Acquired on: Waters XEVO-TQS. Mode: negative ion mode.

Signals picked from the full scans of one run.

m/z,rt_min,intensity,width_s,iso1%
283.715,8.43,8.8e7,6,-
283.779,8.43,8.0e7,6,-
284.356,8.43,7.2e7,6,-
284.163,8.43,6.8e7,6,-
284.227,8.43,6.5e7,6,-
282.691,8.43,6.3e7,6,-
156.031,8.43,3.8e7,90,-
157.696,8.43,3.7e7,86,-
157.632,8.43,3.2e7,88,-
157.824,8.43,3.2e7,88,-
157.888,8.43,3.2e7,90,-
155.390,8.43,3.2e7,98,-
157.760,8.43,3.2e7,92,-
157.952,8.43,3.1e7,88,-
157.504,8.43,3.1e7,90,-
157.440,8.43,2.7e7,92,-
135.154,8.43,2.6e7,18,-
157.376,8.43,2.4e7,110,-
247.921,8.43,1.9e7,75,-
247.729,8.43,1.9e7,75,-
224.613,8.43,1.9e7,55,-
247.537,8.43,1.7e7,86,-
224.677,8.43,1.7e7,84,-
224.805,8.43,1.6e7,98,-
257.718,8.43,1.6e7,37,-
253.556,8.43,1.5e7,27,-
224.869,8.43,1.5e7,108,-
257.782,8.43,1.5e7,45,-
224.997,8.43,1.4e7,86,-
247.473,8.43,1.4e7,88,-
224.741,8.43,1.4e7,126,-
224.933,8.43,1.4e7,94,-
253.492,8.43,1.4e7,33,-
253.812,8.43,1.4e7,47,-
253.428,8.43,1.4e7,27,-
254.004,8.43,1.4e7,33,-
253.748,8.43,1.4e7,27,-
257.846,8.43,1.4e7,43,-
253.620,8.43,1.3e7,29,-
257.910,8.43,1.3e7,37,-
226.982,8.43,1.3e7,59,-
253.940,8.43,1.3e7,45,-
257.974,8.43,1.3e7,53,-
257.526,8.43,1.2e7,77,-
258.038,8.43,1.2e7,24,-
253.876,8.43,1.2e7,55,-
226.854,8.43,1.2e7,122,-
257.334,8.43,1.2e7,29,-
253.684,8.43,1.2e7,41,-
257.654,8.43,1.2e7,55,-
225.061,8.43,1.2e7,96,-
249.906,8.43,1.1e7,71,-
278.721,8.43,1.1e7,27,-
224.485,8.43,1.1e7,145,-
226.790,8.43,1.1e7,96,-
224.421,8.43,1.1e7,75,-
278.785,8.43,1.1e7,16,-
341.022,8.43,1.0e7,49,-
276.864,8.43,1.0e7,20,-
226.918,8.43,1.0e7,98,-
253.364,8.43,1.0e7,41,-
254.068,8.43,1.0e7,31,-
224.357,8.43,1.0e7,92,-
226.470,8.43,9.8e6,84,-
459.279,8.46,1.3e8,20,-
459.343,8.46,1.3e8,18,-
459.407,8.46,1.3e8,20,-
459.471,8.46,1.3e8,18,-
459.087,8.46,1.3e8,18,-
459.151,8.46,1.3e8,18,-
459.023,8.46,1.3e8,18,-
459.215,8.46,1.3e8,18,-
458.959,8.46,1.3e8,18,-
459.535,8.46,1.3e8,18,-
459.599,8.46,1.2e8,18,-
458.895,8.46,1.1e8,18,-
459.663,8.46,9.8e7,18,-
458.830,8.46,8.2e7,18,-
459.727,8.46,6.8e7,18,-
460.303,8.46,6.1e7,18,-
460.239,8.46,5.9e7,16,-
460.367,8.46,5.7e7,18,-
460.431,8.46,5.7e7,18,-
460.111,8.46,5.6e7,18,-
459.983,8.46,5.6e7,18,-
459.919,8.46,5.6e7,18,-
459.791,8.46,5.6e7,18,-
460.175,8.46,5.3e7,18,-
460.047,8.46,5.3e7,18,-
459.855,8.46,5.2e7,18,-
460.495,8.46,5.0e7,18,-
458.766,8.46,4.8e7,18,-
460.559,8.46,4.7e7,18,-
460.623,8.46,3.6e7,18,-
155.903,8.46,3.6e7,90,-
460.687,8.46,3.1e7,18,-
460.751,8.46,2.3e7,16,-
460.879,8.46,1.6e7,18,-
460.943,8.46,1.5e7,18,-
461.455,8.46,1.5e7,16,-
461.199,8.46,1.4e7,14,-
224.549,8.46,1.3e7,88,-
461.135,8.46,1.3e7,14,-
461.327,8.46,1.3e7,16,-
461.391,8.46,1.3e7,14,-
147.194,8.46,1.3e7,59,-
146.745,8.46,1.2e7,75,-
159.745,8.46,1.2e7,84,-
257.398,8.46,1.1e7,35,-
159.809,8.46,1.1e7,94,-
155.839,8.50,3.9e7,90,-
155.647,8.50,3.7e7,110,-
155.967,8.50,3.7e7,108,-
155.711,8.50,3.6e7,110,-
156.095,8.50,3.2e7,84,-
155.454,8.50,3.0e7,110,-
156.223,8.50,1.6e7,82,-
159.681,8.50,1.1e7,82,-
159.873,8.50,1.0e7,92,-
155.775,8.53,4.0e7,90,-
155.583,8.53,3.8e7,110,-
157.312,8.53,1.7e7,86,-
409.979,8.53,1.5e7,53,-
396.022,8.53,1.2e7,53,-
156.159,8.56,2.5e7,100,-
158.208,8.56,1.7e7,86,-
410.107,8.56,1.4e7,53,-
395.958,8.56,1.3e7,53,-
396.150,8.56,1.2e7,51,-
396.086,8.56,1.2e7,51,-
160.065,8.56,1.1e7,71,-
159.937,8.56,1.1e7,84,-
395.893,8.56,1.1e7,49,-
159.489,8.56,1.0e7,84,-
325.207,8.60,1.3e8,53,-
157.568,8.60,3.1e7,92,-
158.016,8.60,3.0e7,86,-
247.665,8.60,1.7e7,86,-
396.214,8.60,1.2e7,53,-
159.553,8.60,1.1e7,75,-
249.650,8.60,1.0e7,77,-
505.248,8.63,2.3e7,8,-
395.829,8.63,1.1e7,53,-
169.222,8.67,3.7e7,65,-
325.143,8.70,1.3e8,53,-
310.544,8.70,1.6e7,47,-
312.657,8.70,1.2e7,43,-
324.630,8.73,5.9e7,49,-
169.030,8.73,4.2e7,71,-
297.610,8.73,1.5e7,49,-
310.992,8.77,1.3e8,49,-
310.864,8.77,1.2e8,49,-
310.672,8.77,7.5e7,47,-
325.655,8.77,4.5e7,49,-
310.608,8.77,4.4e7,47,-
410.235,8.77,1.7e7,49,-
324.566,8.77,1.7e7,49,-
410.171,8.77,1.7e7,51,-
313.233,8.77,1.5e7,45,-
396.342,8.77,1.1e7,51,-
311.184,8.80,1.3e8,49,-
311.312,8.80,1.3e8,49,-
310.928,8.80,1.3e8,49,-
311.248,8.80,1.3e8,51,-
310.736,8.80,9.8e7,47,-
312.273,8.80,3.2e7,47,-
168.454,8.80,2.7e7,69,-
340.254,8.80,2.2e7,49,-
410.043,8.80,1.6e7,53,-
327.064,8.80,1.5e7,49,-
409.851,8.80,1.5e7,49,-
410.299,8.80,1.4e7,53,-
341.214,8.80,1.2e7,45,-
341.150,8.80,1.1e7,51,-
313.425,8.80,1.0e7,47,-
61.699,8.84,4.9e7,47,-
168.902,8.84,4.5e7,63,-
311.632,8.84,4.1e7,47,-
168.646,8.84,4.0e7,65,-
168.518,8.84,3.4e7,65,-
311.697,8.84,3.2e7,47,-
296.649,8.84,3.0e7,47,-
155.326,8.84,2.1e7,88,-
327.384,8.84,1.3e7,49,-
160.001,8.84,1.1e7,82,-
338.845,8.87,7.9e7,49,-
62.019,8.87,5.2e7,49,-
168.966,8.87,4.3e7,65,-
326.295,8.87,4.1e7,47,-
326.039,8.87,4.1e7,49,-
326.103,8.87,3.9e7,49,-
325.975,8.87,3.7e7,49,-
325.847,8.87,3.6e7,49,-
297.482,8.87,3.6e7,47,-
338.653,8.87,3.3e7,49,-
311.761,8.87,3.0e7,49,-
311.889,8.87,2.7e7,47,-
326.551,8.87,2.5e7,49,-
327.000,8.87,1.6e7,47,-
326.936,8.87,1.5e7,49,-
327.192,8.87,1.5e7,49,-
326.871,8.87,1.4e7,49,-
327.448,8.87,1.4e7,47,-
409.915,8.87,1.4e7,53,-
326.807,8.87,1.3e7,49,-
341.278,8.87,1.1e7,43,-
126.829,8.87,9.9e6,41,-
324.695,8.90,9.6e7,49,-
338.909,8.90,8.7e7,49,-
296.777,8.90,4.3e7,49,-
326.231,8.90,4.2e7,47,-
168.838,8.90,4.1e7,65,-
326.359,8.90,4.1e7,49,-
312.401,8.90,3.0e7,47,-
312.465,8.90,2.4e7,49,-
339.741,8.90,2.2e7,49,-
340.126,8.90,2.0e7,49,-
340.446,8.90,1.8e7,49,-
298.058,8.90,1.3e7,47,-
313.041,8.90,1.2e7,51,-
312.913,8.90,1.1e7,53,-
298.122,8.90,1.1e7,51,-
297.930,8.90,1.0e7,49,-
310.800,8.94,1.1e8,49,-
296.970,8.94,5.7e7,49,-
296.906,8.94,5.1e7,47,-
296.841,8.94,5.0e7,47,-
169.158,8.94,4.5e7,63,-
312.209,8.94,3.2e7,47,-
312.017,8.94,3.2e7,47,-
61.507,8.94,2.8e7,51,-
311.825,8.94,2.7e7,47,-
297.546,8.94,2.5e7,49,-
339.805,8.94,1.8e7,51,-
340.510,8.94,1.6e7,49,-
296.585,8.94,1.5e7,47,-
313.169,8.94,1.4e7,49,-
313.297,8.94,1.3e7,49,-
312.593,8.94,1.3e7,51,-
313.361,8.94,1.3e7,47,-
297.674,8.94,1.3e7,51,-
410.363,8.94,1.3e7,53,-
298.250,8.94,1.2e7,47,-
312.785,8.94,1.2e7,51,-
297.866,8.94,1.1e7,49,-
297.738,8.94,1.1e7,47,-
169.415,8.94,1.1e7,65,-
409.723,8.94,1.1e7,49,-
396.406,8.94,1.1e7,51,-
249.586,8.94,1.0e7,73,-
311.056,8.97,1.3e8,49,-
61.955,8.97,5.7e7,47,-
62.083,8.97,5.4e7,47,-
61.763,8.97,5.2e7,47,-
297.418,8.97,4.9e7,47,-
168.774,8.97,4.4e7,63,-
169.094,8.97,4.3e7,67,-
168.710,8.97,4.2e7,67,-
312.145,8.97,3.3e7,47,-
312.337,8.97,3.0e7,49,-
169.287,8.97,2.6e7,63,-
339.997,8.97,2.1e7,47,-
409.787,8.97,1.4e7,51,-
313.105,8.97,1.3e7,49,-
410.427,8.97,1.3e7,51,-
127.021,8.97,1.1e7,37,-
312.849,8.97,1.1e7,51,-
159.617,8.97,1.1e7,69,-
136.051,8.97,1.1e7,37,-
298.378,8.97,1.0e7,35,-
126.957,8.97,1.0e7,39,-
311.120,9.01,1.3e8,51,-
339.293,9.01,9.5e7,49,-
311.504,9.01,9.3e7,47,-
338.781,9.01,7.4e7,47,-
325.591,9.01,7.1e7,49,-
311.568,9.01,7.0e7,47,-
297.162,9.01,5.2e7,49,-
338.717,9.01,5.2e7,49,-
297.226,9.01,5.2e7,49,-
62.211,9.01,4.3e7,49,-
296.713,9.01,4.0e7,49,-
61.571,9.01,3.8e7,49,-
168.582,9.01,3.6e7,65,-
326.423,9.01,3.6e7,49,-
340.189,9.01,2.4e7,47,-
340.061,9.01,2.1e7,49,-
339.869,9.01,2.0e7,47,-
339.933,9.01,1.9e7,49,-
327.256,9.01,1.5e7,43,-
327.320,9.01,1.3e7,49,-
247.345,9.01,1.2e7,73,-
298.314,9.01,1.2e7,47,-
297.994,9.01,1.1e7,51,-
126.893,9.01,1.1e7,37,-
136.115,9.01,1.0e7,47,-
325.399,9.04,1.3e8,49,-
325.271,9.04,1.3e8,53,-
325.207,9.04,1.3e8,53,-
325.143,9.04,1.3e8,53,-
325.079,9.04,1.3e8,53,-
325.015,9.04,1.3e8,53,-
324.951,9.04,1.3e8,49,-
324.887,9.04,1.3e8,49,-
324.823,9.04,1.3e8,49,-
325.463,9.04,1.3e8,49,-
311.376,9.04,1.3e8,49,-
324.759,9.04,1.2e8,49,-
311.440,9.04,1.2e8,49,-
325.527,9.04,1.1e8,49,-
339.101,9.04,1.0e8,49,-
339.229,9.04,1.0e8,49,-
339.037,9.04,9.9e7,49,-
339.165,9.04,9.5e7,49,-
339.357,9.04,9.1e7,49,-
338.973,9.04,8.6e7,49,-
339.421,9.04,8.3e7,49,-
339.485,9.04,7.4e7,49,-
339.549,9.04,5.8e7,47,-
297.098,9.04,5.7e7,49,-
61.891,9.04,5.5e7,49,-
297.290,9.04,5.5e7,49,-
62.147,9.04,5.3e7,49,-
297.354,9.04,4.9e7,49,-
61.635,9.04,4.3e7,47,-
339.613,9.04,4.0e7,49,-
325.719,9.04,3.6e7,47,-
325.911,9.04,3.3e7,47,-
325.783,9.04,3.2e7,49,-
62.275,9.04,2.8e7,47,-
340.318,9.04,2.1e7,47,-
61.443,9.04,2.1e7,49,-
247.601,9.04,2.0e7,69,-
327.128,9.04,1.7e7,45,-
326.615,9.04,1.6e7,49,-
247.409,9.04,1.5e7,73,-
326.679,9.04,1.3e7,49,-
396.278,9.04,1.3e7,49,-
226.726,9.04,1.2e7,88,-
312.977,9.04,1.1e7,51,-
126.765,9.04,1.1e7,39,-
699.039,9.04,1.1e7,14,-
249.778,9.04,1.1e7,84,-
249.842,9.04,1.0e7,71,-
341.342,9.04,9.8e6,24,-
325.335,9.07,1.3e8,53,-
61.827,9.07,5.7e7,47,-
297.034,9.07,5.5e7,47,-
326.167,9.07,4.0e7,49,-
326.487,9.07,3.1e7,47,-
312.081,9.07,3.1e7,49,-
339.677,9.07,2.8e7,49,-
311.953,9.07,2.8e7,49,-
340.382,9.07,2.2e7,47,-
247.857,9.07,2.1e7,77,-
312.529,9.07,1.9e7,49,-
169.351,9.07,1.8e7,59,-
247.985,9.07,1.6e7,82,-
326.743,9.07,1.4e7,51,-
340.574,9.07,1.3e7,51,-
248.113,9.07,1.3e7,84,-
699.615,9.07,1.2e7,18,-
327.512,9.07,1.2e7,49,-
312.721,9.07,1.2e7,51,-
298.186,9.07,1.0e7,47,-
338.589,9.07,9.9e6,47,-
699.167,9.11,1.7e7,14,-
699.423,9.11,1.7e7,18,-
699.359,9.11,1.6e7,16,-
699.231,9.11,1.6e7,18,-
699.103,9.11,1.5e7,18,-
700.512,9.11,1.3e7,12,-
700.191,9.11,1.2e7,12,-
699.679,9.11,1.2e7,14,-
700.127,9.11,9.8e6,12,-
699.295,9.14,1.7e7,20,-
699.487,9.14,1.7e7,18,-
699.551,9.14,1.5e7,18,-
164.804,9.21,2.6e7,8,-
164.868,9.21,2.4e7,8,-
164.932,9.21,2.4e7,8,-
164.740,9.21,2.2e7,8,-
164.996,9.21,2.2e7,8,-
164.548,9.21,2.2e7,8,-
166.917,9.21,2.0e7,6,-
165.060,9.21,2.0e7,8,-
166.597,9.21,1.9e7,8,-
166.853,9.21,1.9e7,8,-
164.676,9.21,1.9e7,8,-
164.612,9.21,1.9e7,8,-
167.045,9.21,1.9e7,6,-
164.484,9.21,1.9e7,6,-
165.124,9.21,1.8e7,8,-
166.981,9.21,1.8e7,8,-
166.661,9.21,1.7e7,8,-
165.188,9.21,1.6e7,8,-
166.789,9.21,1.6e7,8,-
166.725,9.21,1.5e7,8,-
167.173,9.21,1.5e7,8,-
166.533,9.21,1.4e7,8,-
